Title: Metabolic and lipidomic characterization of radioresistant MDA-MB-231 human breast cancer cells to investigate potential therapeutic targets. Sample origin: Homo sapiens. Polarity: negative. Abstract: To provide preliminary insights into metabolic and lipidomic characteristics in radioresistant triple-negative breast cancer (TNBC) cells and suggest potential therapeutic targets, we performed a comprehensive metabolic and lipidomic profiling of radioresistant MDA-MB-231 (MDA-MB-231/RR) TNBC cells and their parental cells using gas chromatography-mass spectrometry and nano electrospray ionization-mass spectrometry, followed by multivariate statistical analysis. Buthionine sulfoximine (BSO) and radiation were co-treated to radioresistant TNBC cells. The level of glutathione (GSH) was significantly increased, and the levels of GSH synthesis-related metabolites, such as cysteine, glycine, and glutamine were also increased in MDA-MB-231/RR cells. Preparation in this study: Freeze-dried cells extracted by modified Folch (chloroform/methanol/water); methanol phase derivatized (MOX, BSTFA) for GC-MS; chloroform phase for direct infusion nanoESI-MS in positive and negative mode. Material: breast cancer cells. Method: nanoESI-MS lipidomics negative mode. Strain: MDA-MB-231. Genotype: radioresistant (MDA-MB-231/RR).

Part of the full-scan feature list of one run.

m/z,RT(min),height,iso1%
541.1,0.31,1.5e3,-
624.2,0.31,3.1e3,-
605.0,0.31,2.2e3,-
636.7,0.31,2.1e3,-
846.4,0.31,2.0e3,-
836.8,0.31,1.8e3,-
884.7,0.31,1.7e3,-
830.4,0.31,1.5e3,-
1046.6,0.31,1.5e3,-
1093.8,0.31,1.5e3,-
525.1,0.31,1.4e3,-
550.0,0.31,3.9e3,-
819.6,0.31,3.4e3,-
783.9,0.31,3.4e3,-
656.3,0.31,2.0e3,-
1054.6,0.31,1.9e3,-
884.5,0.31,1.7e3,-
1030.4,0.31,1.5e3,-
630.8,0.32,3.9e3,-
1085.3,0.32,2.4e3,-
553.1,0.32,2.3e3,-
654.8,0.32,2.1e3,-
838.5,0.32,1.9e3,-
1077.5,0.32,1.9e3,-
1113.9,0.32,1.8e3,-
1031.6,0.32,1.7e3,-
1057.0,0.32,1.7e3,-
555.6,0.32,1.6e3,-
1032.2,0.32,1.5e3,-
598.1,0.32,3.5e3,-
750.5,0.32,3.4e3,42
774.5,0.32,3.0e3,-
630.2,0.32,3.0e3,-
1088.6,0.32,2.4e3,-
674.1,0.32,1.6e3,-
1011.7,0.32,1.3e3,-
888.6,0.32,2.9e3,-
1061.7,0.32,2.5e3,-
629.1,0.32,2.3e3,-
834.9,0.32,1.9e3,-
507.2,0.32,1.8e3,-
524.2,0.32,1.7e3,-
1111.2,0.32,1.6e3,-
628.5,0.32,1.5e3,-
803.4,0.32,1.3e3,-
628.8,0.32,1.3e3,-
874.7,0.32,1.1e3,-
836.6,0.32,2.6e3,-
1041.1,0.32,2.2e3,-
767.7,0.32,2.1e3,-
1059.8,0.32,1.6e3,-
1087.3,0.32,1.6e3,-
781.2,0.32,1.2e3,-
871.6,0.32,1.2e3,-
552.2,0.33,3.9e3,-
623.5,0.33,1.8e3,-
659.9,0.33,1.5e3,-
841.3,0.33,1.4e3,-
626.4,0.33,2.9e3,-
832.1,0.33,2.9e3,-
628.1,0.33,2.6e3,-
533.1,0.33,2.5e3,-
622.6,0.33,1.4e3,-
603.7,0.33,1.4e3,-
1079.3,0.33,1.3e3,-
588.9,0.33,3.7e3,-
1028.4,0.33,2.9e3,-
1086.5,0.33,2.6e3,83
844.5,0.33,2.5e3,-
604.4,0.33,2.3e3,-
745.5,0.33,2.3e3,-
1037.8,0.33,2.2e3,-
574.2,0.33,2.0e3,-
554.1,0.33,1.9e3,-
743.6,0.33,1.8e3,-
591.0,0.33,3.6e3,-
635.0,0.33,2.2e3,-
777.4,0.33,1.9e3,-
658.9,0.33,1.9e3,-
1015.5,0.33,1.9e3,-
733.6,0.33,1.8e3,-
554.4,0.33,1.7e3,-
1055.0,0.33,1.5e3,-
1081.8,0.33,1.4e3,-
771.5,0.33,1.4e3,-
1092.8,0.33,1.3e3,-
783.9,0.33,3.9e3,-
763.5,0.33,2.3e3,-
911.7,0.33,2.0e3,-
1070.7,0.33,1.7e3,85
766.8,0.33,1.6e3,-
635.0,0.34,2.9e3,-
1036.5,0.34,2.5e3,-
548.1,0.34,2.2e3,-
658.2,0.34,2.1e3,-
842.2,0.34,2.1e3,-
623.1,0.34,2.0e3,-
638.3,0.34,1.8e3,-
621.4,0.34,1.8e3,-
626.9,0.34,1.7e3,-
619.8,0.34,1.6e3,-
1095.9,0.34,1.6e3,-
551.9,0.34,3.5e3,-
746.5,0.34,2.6e3,-
817.4,0.34,2.2e3,-
1040.0,0.34,1.6e3,-
1035.5,0.34,1.5e3,-
1084.4,0.34,1.4e3,-
863.8,0.34,3.3e3,-
510.8,0.34,3.0e3,-
791.6,0.34,2.3e3,-
507.0,0.34,2.1e3,-
813.6,0.34,2.1e3,-
644.2,0.34,2.0e3,-
1058.3,0.34,1.9e3,-
847.6,0.34,1.9e3,-
548.5,0.34,1.7e3,-
1096.4,0.34,1.6e3,-
599.4,0.34,3.6e3,-
758.7,0.34,3.1e3,-
569.3,0.34,3.0e3,-
1038.4,0.34,2.7e3,-
655.9,0.34,2.6e3,-
1113.4,0.34,2.0e3,-
1013.3,0.34,1.7e3,-
783.3,0.34,1.7e3,-
868.4,0.34,1.2e3,-
867.4,0.34,1.2e3,-
832.7,0.34,3.4e3,-
618.1,0.34,3.2e3,-
642.1,0.34,3.1e3,48
1042.6,0.34,2.6e3,-
619.1,0.34,2.1e3,-
1084.1,0.34,1.6e3,-
540.1,0.35,3.6e3,-
1061.4,0.35,3.3e3,-
716.7,0.35,3.1e3,56
1038.8,0.35,2.6e3,-
767.5,0.35,2.3e3,-
1087.9,0.35,2.2e3,-
872.5,0.35,2.1e3,-
778.5,0.35,2.1e3,-
842.4,0.35,2.0e3,-
1057.5,0.35,2.0e3,-
750.8,0.35,1.9e3,-
1028.2,0.35,1.7e3,-
573.0,0.35,1.6e3,-
1005.4,0.35,1.5e3,-
1015.6,0.35,1.5e3,-
1077.9,0.35,1.5e3,-
849.6,0.35,1.5e3,-
756.9,0.35,1.3e3,-
640.0,0.35,3.8e3,59
606.1,0.35,3.6e3,-
836.4,0.35,3.6e3,-
538.5,0.35,3.4e3,-
818.9,0.35,2.7e3,57
774.0,0.35,2.4e3,-
623.7,0.35,2.2e3,-
862.5,0.35,2.0e3,-
1048.1,0.35,1.7e3,-
763.0,0.35,1.6e3,-
723.4,0.35,1.6e3,-
913.5,0.35,1.6e3,-
1047.3,0.35,1.5e3,-
721.6,0.35,2.9e3,-
591.7,0.35,2.4e3,-
484.2,0.35,2.3e3,-
641.4,0.35,2.0e3,-
624.5,0.35,1.9e3,-
869.4,0.35,1.6e3,-
1026.1,0.35,1.4e3,-
805.6,0.35,4.0e3,-
766.6,0.35,3.9e3,-
775.5,0.35,3.4e3,-
1063.7,0.35,3.1e3,-
1069.9,0.35,2.8e3,63
833.1,0.35,2.6e3,-
1059.5,0.35,2.3e3,-
888.4,0.35,2.3e3,-
812.5,0.35,2.2e3,-
643.9,0.35,2.1e3,-
625.2,0.35,2.0e3,-
640.8,0.35,1.8e3,-
1046.7,0.35,1.6e3,-
642.0,0.36,3.7e3,-
1012.5,0.36,3.2e3,-
1042.8,0.36,3.1e3,-
1088.4,0.36,2.6e3,-
775.8,0.36,2.6e3,-
745.6,0.36,2.6e3,-
838.5,0.36,2.4e3,-
548.3,0.36,2.4e3,-
1030.3,0.36,2.2e3,-
765.5,0.36,2.1e3,-
1075.1,0.36,1.8e3,-
844.0,0.36,1.8e3,-
666.1,0.36,1.7e3,-
782.0,0.36,1.4e3,-
876.3,0.36,1.4e3,-
762.3,0.36,3.7e3,-
1040.4,0.36,2.9e3,-
1066.3,0.36,2.8e3,-
792.4,0.36,2.7e3,-
821.5,0.36,2.6e3,-
845.4,0.36,2.5e3,-
817.9,0.36,2.5e3,-
1094.7,0.36,2.2e3,82
811.0,0.36,2.1e3,-
751.6,0.36,2.1e3,-
865.7,0.36,2.0e3,-
1072.0,0.36,1.9e3,-
850.4,0.36,1.9e3,-
866.4,0.36,1.8e3,-
1060.9,0.36,1.8e3,-
859.5,0.36,1.7e3,-
1030.0,0.36,1.6e3,-
538.0,0.36,3.9e3,-
591.8,0.36,3.6e3,-
617.3,0.36,3.4e3,-
549.6,0.36,3.3e3,-
1066.8,0.36,3.2e3,-
693.5,0.36,3.1e3,65
510.1,0.36,3.1e3,-
776.5,0.36,3.1e3,-
722.7,0.36,2.8e3,-
816.3,0.36,2.8e3,-
832.5,0.36,2.7e3,-
634.2,0.36,2.6e3,-
812.3,0.36,2.5e3,-
659.0,0.36,2.5e3,-
623.3,0.36,2.4e3,-
1037.0,0.36,2.3e3,-
1086.6,0.36,2.3e3,80
640.4,0.36,2.3e3,-
637.1,0.36,2.1e3,-
742.5,0.36,2.0e3,-
627.1,0.36,2.0e3,-
1079.8,0.36,1.7e3,-
1013.5,0.36,2.4e3,-
1037.1,0.36,2.4e3,-
605.3,0.36,2.1e3,-
1034.2,0.36,2.1e3,-
1087.0,0.36,2.1e3,-
524.2,0.36,1.9e3,-
1090.1,0.36,1.8e3,-
814.5,0.36,1.5e3,-
745.8,0.36,1.5e3,-
571.0,0.36,1.5e3,-
751.2,0.36,1.5e3,-
790.0,0.36,3.9e3,-
844.5,0.36,3.6e3,53
618.1,0.36,3.3e3,61
607.6,0.36,3.3e3,-
1074.3,0.36,2.4e3,-
883.8,0.36,2.4e3,-
618.7,0.36,2.2e3,-
909.6,0.36,2.2e3,-
1026.5,0.36,2.1e3,75
624.9,0.36,1.8e3,-
782.5,0.36,1.8e3,-
651.3,0.36,1.3e3,-
540.1,0.37,3.5e3,-
1068.1,0.37,3.5e3,72
626.3,0.37,3.4e3,-
599.2,0.37,3.4e3,-
551.5,0.37,3.3e3,-
642.4,0.37,3.0e3,-
1014.4,0.37,2.6e3,-
554.3,0.37,2.5e3,-
844.4,0.37,2.3e3,-
889.5,0.37,2.2e3,-
874.4,0.37,2.0e3,-
771.9,0.37,1.7e3,-
1054.5,0.37,1.7e3,-
1074.7,0.37,1.7e3,89
621.1,0.37,1.6e3,-
803.9,0.37,1.4e3,-
719.6,0.37,3.4e3,-
774.5,0.37,3.2e3,-
556.5,0.37,3.1e3,-
1065.2,0.37,3.0e3,-
832.1,0.37,2.9e3,-
638.5,0.37,2.5e3,-
1039.0,0.37,2.4e3,-
1060.3,0.37,2.2e3,-
640.6,0.37,2.0e3,-
511.8,0.37,2.0e3,-
482.3,0.37,1.9e3,-
847.5,0.37,1.8e3,-
1096.7,0.37,1.7e3,-
830.3,0.37,1.7e3,-
1070.4,0.37,1.6e3,-
647.2,0.37,1.4e3,-
805.4,0.37,3.8e3,-
575.5,0.37,2.8e3,-
840.5,0.37,2.5e3,-
1038.4,0.37,2.3e3,-
1085.9,0.37,2.3e3,-
838.3,0.37,2.1e3,-
1028.5,0.37,1.9e3,-
732.2,0.37,1.8e3,-
658.2,0.37,1.8e3,-
821.6,0.37,1.6e3,-
1083.5,0.37,1.5e3,-
928.6,0.37,1.3e3,-
642.1,0.37,2.7e3,-
540.5,0.37,2.4e3,-
1058.2,0.37,2.1e3,-
717.5,0.37,1.8e3,-
1095.0,0.37,1.7e3,-
1016.3,0.37,1.6e3,-
549.7,0.37,3.3e3,-
549.1,0.37,3.1e3,-
764.3,0.37,2.8e3,-
1030.8,0.37,2.6e3,-
533.8,0.37,2.3e3,-
656.1,0.37,2.2e3,-
1047.8,0.37,1.9e3,-
1026.4,0.37,1.6e3,-
530.7,0.37,1.6e3,-
1041.7,0.38,3.4e3,-
820.6,0.38,3.2e3,-
773.6,0.38,2.8e3,-
1042.0,0.38,2.4e3,-
1012.7,0.38,2.2e3,-
629.2,0.38,2.0e3,-
1044.2,0.38,1.8e3,-
778.5,0.38,1.8e3,-
793.7,0.38,1.7e3,-
621.2,0.38,1.4e3,-
983.5,0.38,1.4e3,-
1079.1,0.38,1.3e3,-
809.8,0.38,3.5e3,-
551.1,0.38,3.3e3,-
1062.4,0.38,2.9e3,-
716.5,0.38,2.7e3,-
510.5,0.38,2.5e3,-
628.4,0.38,2.5e3,-
649.1,0.38,2.4e3,-
638.0,0.38,2.3e3,-
765.5,0.38,2.3e3,-
720.5,0.38,2.3e3,-
745.5,0.38,2.3e3,-
1015.3,0.38,2.2e3,-
1087.7,0.38,2.2e3,-
625.1,0.38,2.1e3,-
1014.9,0.38,2.1e3,-
1014.7,0.38,2.1e3,-
1059.1,0.38,1.9e3,-
859.5,0.38,1.9e3,-
793.3,0.38,1.9e3,-
1035.1,0.38,1.8e3,-
986.6,0.38,1.7e3,-
1055.0,0.38,1.4e3,-
634.1,0.38,3.2e3,-
791.5,0.38,3.1e3,-
633.5,0.38,2.8e3,-
509.5,0.38,2.8e3,-
803.4,0.38,2.1e3,-
1060.7,0.38,2.1e3,-
1031.3,0.38,1.9e3,-
600.8,0.38,1.9e3,-
1016.7,0.38,1.8e3,-
628.8,0.38,1.7e3,-
813.6,0.38,1.7e3,-
1110.4,0.38,1.6e3,-
1095.8,0.38,1.6e3,-
874.8,0.38,1.5e3,-
733.4,0.38,1.5e3,-
1034.6,0.38,1.5e3,-
614.2,0.38,3.9e3,-
750.6,0.38,3.7e3,-
774.4,0.38,3.4e3,-
1062.9,0.38,3.0e3,-
623.9,0.38,2.9e3,-
637.1,0.38,2.8e3,-
636.2,0.38,2.4e3,-
655.1,0.38,2.4e3,-
639.5,0.38,2.2e3,-
875.2,0.38,2.1e3,-
570.2,0.38,2.1e3,-
763.5,0.38,2.0e3,-
1094.2,0.38,2.0e3,-
1021.1,0.38,1.9e3,-
1052.8,0.38,1.9e3,-
869.5,0.38,1.4e3,-
613.6,0.39,3.4e3,-
1067.7,0.39,3.2e3,98
777.5,0.39,3.2e3,-
744.6,0.39,2.5e3,-
641.6,0.39,2.2e3,-
590.8,0.39,2.0e3,-
1086.9,0.39,1.9e3,-
875.7,0.39,1.9e3,-
1071.6,0.39,1.8e3,-
889.8,0.39,1.7e3,-
839.4,0.39,1.7e3,-
1112.6,0.39,1.5e3,-
580.4,0.39,3.7e3,-
